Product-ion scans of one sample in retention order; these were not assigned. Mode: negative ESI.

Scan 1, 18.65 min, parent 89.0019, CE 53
++++, above 50% of base peak: 71.014,87.009

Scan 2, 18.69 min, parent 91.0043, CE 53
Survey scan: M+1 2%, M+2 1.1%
++++, above 50% of base peak: 51.841,82.043,83.174

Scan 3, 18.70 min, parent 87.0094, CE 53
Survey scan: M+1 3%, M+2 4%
++++, above 50% of base peak: 87.010 | +++, 15-50%: 57.298,63.759

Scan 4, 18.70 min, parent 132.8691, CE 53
++++, above 50% of base peak: 132.869 | ++, 4-15%: 60.250,62.003,66.676,68.953,73.277,83.545,112.407

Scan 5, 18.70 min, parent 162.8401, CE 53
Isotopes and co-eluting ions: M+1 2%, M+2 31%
++++, above 50% of base peak: 162.840 | +++, 15-50%: 64.460,80.897,84.805,93.487,94.727,108.834

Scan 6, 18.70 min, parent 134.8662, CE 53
++++, above 50% of base peak: 134.867 | ++, 4-15%: 52.913,59.586,65.545,74.394,91.975,92.840,96.173

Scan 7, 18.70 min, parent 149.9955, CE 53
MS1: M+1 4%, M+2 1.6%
++++, above 50% of base peak: 50.428,52.148,91.971

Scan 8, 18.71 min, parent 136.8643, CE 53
++++, above 50% of base peak: 93.035,136.864 | +++, 15-50%: 52.710,90.397,111.670

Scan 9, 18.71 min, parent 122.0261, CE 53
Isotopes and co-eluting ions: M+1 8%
++++, above 50% of base peak: 61.988,122.027 | +++, 15-50%: 68.900,94.031

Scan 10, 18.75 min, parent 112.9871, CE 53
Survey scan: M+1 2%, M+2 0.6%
++++, above 50% of base peak: 68.996 | ++, 4-15%: 83.915

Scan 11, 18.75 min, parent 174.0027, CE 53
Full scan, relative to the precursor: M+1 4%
++++, above 50% of base peak: 61.988 | ++, 4-15%: 54.367,57.098,58.528,71.489,72.679,74.545,89.877,91.973

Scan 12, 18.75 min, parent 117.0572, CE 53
++++, above 50% of base peak: 99.927 | +++, 15-50%: 54.499,54.858,66.195,97.444,97.712,99.740,117.057

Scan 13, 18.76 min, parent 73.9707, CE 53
++++, above 50% of base peak: 58.778,61.692,64.817,67.666,73.971

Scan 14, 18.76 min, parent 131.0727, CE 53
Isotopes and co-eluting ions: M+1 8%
++++, above 50% of base peak: 85.066,131.073 | +++, 15-50%: 121.873,124.142

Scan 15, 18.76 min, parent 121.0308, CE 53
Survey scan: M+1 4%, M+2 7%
++++, above 50% of base peak: 121.031 | ++, 4-15%: 58.567

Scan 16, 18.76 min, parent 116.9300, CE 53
++++, above 50% of base peak: 99.927,116.930 | +++, 15-50%: 73.917

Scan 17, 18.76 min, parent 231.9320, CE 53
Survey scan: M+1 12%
++++, above 50% of base peak: 52.253,54.229,58.879,63.736,66.446,76.088,89.181,107.975

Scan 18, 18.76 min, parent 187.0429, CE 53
++++, above 50% of base peak: 115.022,187.043 | +++, 15-50%: 103.088,114.934,135.956,165.838

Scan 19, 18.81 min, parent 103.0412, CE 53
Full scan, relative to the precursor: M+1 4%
++++, above 50% of base peak: 57.034,59.014,103.041 | +++, 15-50%: 57.032,73.030

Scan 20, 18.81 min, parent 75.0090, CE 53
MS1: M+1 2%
++++, above 50% of base peak: 75.009 | ++, 4-15%: 62.928,67.121,70.025

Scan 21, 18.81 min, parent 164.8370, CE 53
++++, above 50% of base peak: 59.414,60.065,64.758,74.827,85.517,88.814,130.859,140.244,145.739,146.658,164.837

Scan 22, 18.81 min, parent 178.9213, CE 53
++++, above 50% of base peak: 57.975,64.626 | +++, 15-50%: 77.705,116.709

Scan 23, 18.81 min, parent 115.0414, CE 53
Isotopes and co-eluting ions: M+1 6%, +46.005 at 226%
++++, above 50% of base peak: 50.525,73.161,75.550,78.508,82.662

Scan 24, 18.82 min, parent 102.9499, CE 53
++++, above 50% of base peak: 57.034,59.014,73.030

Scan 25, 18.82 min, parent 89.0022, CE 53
++++, above 50% of base peak: 71.014,87.009 | ++, 4-15%: 72.993

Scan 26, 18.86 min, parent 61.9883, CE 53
++++, above 50% of base peak: 61.988

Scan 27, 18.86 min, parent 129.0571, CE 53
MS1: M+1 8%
++++, above 50% of base peak: 84.944 | +++, 15-50%: 54.367,70.883,80.361,102.493,104.468,116.599

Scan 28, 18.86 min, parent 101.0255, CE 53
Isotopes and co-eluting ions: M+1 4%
++++, above 50% of base peak: 59.014,73.030,101.026 | +++, 15-50%: 56.862,63.429

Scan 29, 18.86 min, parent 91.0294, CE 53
++++, above 50% of base peak: 91.030 | +++, 15-50%: 53.520,55.764,56.161,62.062,63.450,70.157

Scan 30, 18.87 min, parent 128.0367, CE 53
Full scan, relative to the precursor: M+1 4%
++++, above 50% of base peak: 128.037 | +++, 15-50%: 57.822,62.229,74.583,83.787,92.693,106.540

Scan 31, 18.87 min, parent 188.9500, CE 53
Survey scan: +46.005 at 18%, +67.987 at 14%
++++, above 50% of base peak: 55.685,61.944,64.183,97.280,98.607,107.249,144.961,157.144

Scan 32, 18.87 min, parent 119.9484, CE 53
++++, above 50% of base peak: 61.988 | +++, 15-50%: 79.703 | ++, 4-15%: 88.884,91.633,91.977

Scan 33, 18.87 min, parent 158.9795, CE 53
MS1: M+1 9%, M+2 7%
++++, above 50% of base peak: 56.969,82.993,90.116,95.058,102.990

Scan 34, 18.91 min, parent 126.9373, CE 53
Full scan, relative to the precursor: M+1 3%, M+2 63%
++++, above 50% of base peak: 82.947 | +++, 15-50%: 58.242,75.087,78.111,78.672,80.174,81.276,85.594

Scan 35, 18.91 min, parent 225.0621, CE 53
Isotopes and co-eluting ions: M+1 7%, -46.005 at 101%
++++, above 50% of base peak: 72.717,75.850,100.266,165.181,198.896

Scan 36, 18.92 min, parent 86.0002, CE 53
++++, above 50% of base peak: 62.429,67.589,79.793,86.000

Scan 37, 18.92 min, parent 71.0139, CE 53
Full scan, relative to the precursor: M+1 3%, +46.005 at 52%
++++, above 50% of base peak: 67.600,71.014

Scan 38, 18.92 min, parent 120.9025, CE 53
++++, above 50% of base peak: 51.250,53.610,57.496,74.017

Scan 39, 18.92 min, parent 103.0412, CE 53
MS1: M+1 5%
++++, above 50% of base peak: 56.957,57.243,59.784,59.915,85.830,93.415

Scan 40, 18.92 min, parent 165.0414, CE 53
++++, above 50% of base peak: 71.172,71.463,92.234,97.056,113.211,114.212

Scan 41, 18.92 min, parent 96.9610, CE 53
++++, above 50% of base peak: 78.959,96.961 | +++, 15-50%: 79.958 | ++, 4-15%: 81.106

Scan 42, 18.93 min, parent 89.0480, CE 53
++++, above 50% of base peak: 71.014,87.009 | +++, 15-50%: 72.993

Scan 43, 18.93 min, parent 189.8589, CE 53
++++, above 50% of base peak: 51.728,86.595,87.869,93.313,100.013,101.551,132.007

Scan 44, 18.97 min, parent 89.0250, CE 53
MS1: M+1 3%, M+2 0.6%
++++, above 50% of base peak: 89.025 | +, below 4%: 71.014,87.009

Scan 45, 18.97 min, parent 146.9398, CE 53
++++, above 50% of base peak: 61.988 | ++, 4-15%: 89.025,102.950

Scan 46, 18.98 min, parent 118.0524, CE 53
++++, above 50% of base peak: 51.707,55.104,61.323,68.533,79.447,95.669,99.133

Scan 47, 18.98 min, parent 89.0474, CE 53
++++, above 50% of base peak: 71.014,87.009

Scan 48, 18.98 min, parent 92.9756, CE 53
++++, above 50% of base peak: 59.641,65.014

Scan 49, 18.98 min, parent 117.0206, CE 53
++++, above 50% of base peak: 73.030,99.927 | +++, 15-50%: 71.050,117.022

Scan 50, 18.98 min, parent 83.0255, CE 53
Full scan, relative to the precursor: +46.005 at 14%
++++, above 50% of base peak: 83.025 | +++, 15-50%: 51.145,52.237,62.082,72.396

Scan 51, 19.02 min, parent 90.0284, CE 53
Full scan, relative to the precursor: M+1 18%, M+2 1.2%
++++, above 50% of base peak: 90.029 | ++, 4-15%: 51.995,72.018,79.893

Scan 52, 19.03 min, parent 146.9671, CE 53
++++, above 50% of base peak: 61.988 | ++, 4-15%: 84.948,85.951,87.926,89.025,118.870

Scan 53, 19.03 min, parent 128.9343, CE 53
++++, above 50% of base peak: 73.445,84.943

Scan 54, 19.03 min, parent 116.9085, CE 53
++++, above 50% of base peak: 99.927 | +++, 15-50%: 71.050,73.030,100.134

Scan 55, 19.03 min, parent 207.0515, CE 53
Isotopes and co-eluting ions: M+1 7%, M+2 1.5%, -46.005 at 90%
++++, above 50% of base peak: 139.827,149.110,165.836,201.952

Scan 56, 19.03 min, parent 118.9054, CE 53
++++, above 50% of base peak: 50.094,51.308,51.934,97.437

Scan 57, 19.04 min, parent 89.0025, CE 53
++++, above 50% of base peak: 71.014,87.009

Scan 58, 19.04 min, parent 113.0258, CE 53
++++, above 50% of base peak: 68.996 | ++, 4-15%: 60.196,61.327,72.402,72.787,85.017,90.138,94.430

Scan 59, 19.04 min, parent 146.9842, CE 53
++++, above 50% of base peak: 61.988 | +++, 15-50%: 89.025 | ++, 4-15%: 54.025,103.047

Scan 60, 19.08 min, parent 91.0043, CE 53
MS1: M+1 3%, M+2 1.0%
++++, above 50% of base peak: 58.256,74.969,79.527,80.731

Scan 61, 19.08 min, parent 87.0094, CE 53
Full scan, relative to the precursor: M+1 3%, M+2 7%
++++, above 50% of base peak: 87.009 | +++, 15-50%: 51.127,56.183,67.790,81.661

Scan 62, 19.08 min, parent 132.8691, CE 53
++++, above 50% of base peak: 132.870 | ++, 4-15%: 52.567,57.225,60.081,93.909,107.355,119.610

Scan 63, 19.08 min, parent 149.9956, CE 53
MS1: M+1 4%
++++, above 50% of base peak: 56.025,68.003,74.096,90.884

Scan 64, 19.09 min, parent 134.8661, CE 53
++++, above 50% of base peak: 134.867 | ++, 4-15%: 54.531,59.237,69.244,75.008,76.135,82.451,107.595

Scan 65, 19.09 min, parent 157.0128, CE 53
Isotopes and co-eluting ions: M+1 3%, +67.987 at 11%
++++, above 50% of base peak: 89.025 | +++, 15-50%: 105.021,146.106 | ++, 4-15%: 53.921

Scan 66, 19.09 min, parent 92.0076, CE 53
++++, above 50% of base peak: 50.007,51.221,58.163

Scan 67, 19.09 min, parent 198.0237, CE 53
++++, above 50% of base peak: 70.986,75.104,84.085,101.879,110.031,129.074

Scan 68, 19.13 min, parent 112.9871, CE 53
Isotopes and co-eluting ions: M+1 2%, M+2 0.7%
++++, above 50% of base peak: 68.996 | ++, 4-15%: 54.732,60.443,63.249,71.715,91.973

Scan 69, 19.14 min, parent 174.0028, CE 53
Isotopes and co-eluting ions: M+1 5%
++++, above 50% of base peak: 61.988 | ++, 4-15%: 75.956,89.025,96.998

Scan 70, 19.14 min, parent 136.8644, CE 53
++++, above 50% of base peak: 93.036,136.864 | +++, 15-50%: 50.505,52.591,68.710,77.797,94.401

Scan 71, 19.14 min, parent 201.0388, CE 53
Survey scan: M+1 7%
++++, above 50% of base peak: 89.025 | ++, 4-15%: 51.059,60.017,62.888,109.117,201.037

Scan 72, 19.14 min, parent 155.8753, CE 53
++++, above 50% of base peak: 57.975 | +++, 15-50%: 155.875 | ++, 4-15%: 86.880,114.137

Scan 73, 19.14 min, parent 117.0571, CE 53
++++, above 50% of base peak: 71.050,99.927,104.086,111.933,117.057 | +++, 15-50%: 56.960,110.883

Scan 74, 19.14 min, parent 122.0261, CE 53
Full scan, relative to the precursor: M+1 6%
++++, above 50% of base peak: 61.988,94.031 | +++, 15-50%: 114.913,122.026

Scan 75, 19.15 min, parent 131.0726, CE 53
++++, above 50% of base peak: 85.067,131.073 | +++, 15-50%: 67.008,70.378,107.549

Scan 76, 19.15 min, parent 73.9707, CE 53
++++, above 50% of base peak: 66.854

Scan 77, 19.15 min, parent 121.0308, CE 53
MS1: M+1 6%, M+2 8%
++++, above 50% of base peak: 121.031 | +++, 15-50%: 63.606,68.064,79.254,79.264,81.475,98.146

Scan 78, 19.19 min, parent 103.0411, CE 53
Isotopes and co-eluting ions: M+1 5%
++++, above 50% of base peak: 57.034,59.014,73.030,103.041 | +++, 15-50%: 75.939

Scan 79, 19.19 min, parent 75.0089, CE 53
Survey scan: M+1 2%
++++, above 50% of base peak: 75.009 | ++, 4-15%: 54.805,58.991,61.421

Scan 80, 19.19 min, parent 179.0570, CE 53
++++, above 50% of base peak: 51.183,61.088,76.808,78.145,79.230,79.547,85.246,85.489,109.756,111.159,160.529

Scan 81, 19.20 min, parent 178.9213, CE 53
++++, above 50% of base peak: 52.903,63.595,64.244,71.766,83.249

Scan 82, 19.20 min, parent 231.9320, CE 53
++++, above 50% of base peak: 53.409,58.637,63.352,64.739,81.066,138.985,151.320

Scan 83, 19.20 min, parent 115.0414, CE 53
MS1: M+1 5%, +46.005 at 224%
++++, above 50% of base peak: 55.222,55.618,61.339,62.080,84.403,100.682,108.787

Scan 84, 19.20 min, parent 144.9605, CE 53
++++, above 50% of base peak: 54.123,91.975,116.401

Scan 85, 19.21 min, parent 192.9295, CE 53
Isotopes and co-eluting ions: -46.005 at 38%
++++, above 50% of base peak: 50.426,76.540,91.975,125.669,160.905,177.287

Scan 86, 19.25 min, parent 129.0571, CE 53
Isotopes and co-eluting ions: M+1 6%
++++, above 50% of base peak: 50.306,56.951,59.177,61.763,65.880,80.470,82.363,84.944,86.304,116.411,119.732

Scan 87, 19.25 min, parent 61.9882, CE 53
++++, above 50% of base peak: 61.988

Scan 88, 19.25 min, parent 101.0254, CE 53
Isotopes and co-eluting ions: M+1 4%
++++, above 50% of base peak: 56.006,59.014,73.030,101.025 | +++, 15-50%: 75.037

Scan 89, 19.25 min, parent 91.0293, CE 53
++++, above 50% of base peak: 91.029 | +++, 15-50%: 60.244,67.956,85.396

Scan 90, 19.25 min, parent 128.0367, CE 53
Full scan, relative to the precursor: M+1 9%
++++, above 50% of base peak: 91.592,95.553,128.037 | +++, 15-50%: 57.496,58.091,58.813,59.465,60.573,81.241,81.697,84.447,100.119

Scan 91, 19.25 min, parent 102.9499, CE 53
++++, above 50% of base peak: 59.014 | +++, 15-50%: 57.034,59.016,73.030

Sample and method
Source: Rattus norvegicus
Mass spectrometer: Thermo Q Exactive Orbitrap
Time: 3 weeks treatment
Treatment: vehicle (saline)
Health: control (group housed)
Material: serum
Sample: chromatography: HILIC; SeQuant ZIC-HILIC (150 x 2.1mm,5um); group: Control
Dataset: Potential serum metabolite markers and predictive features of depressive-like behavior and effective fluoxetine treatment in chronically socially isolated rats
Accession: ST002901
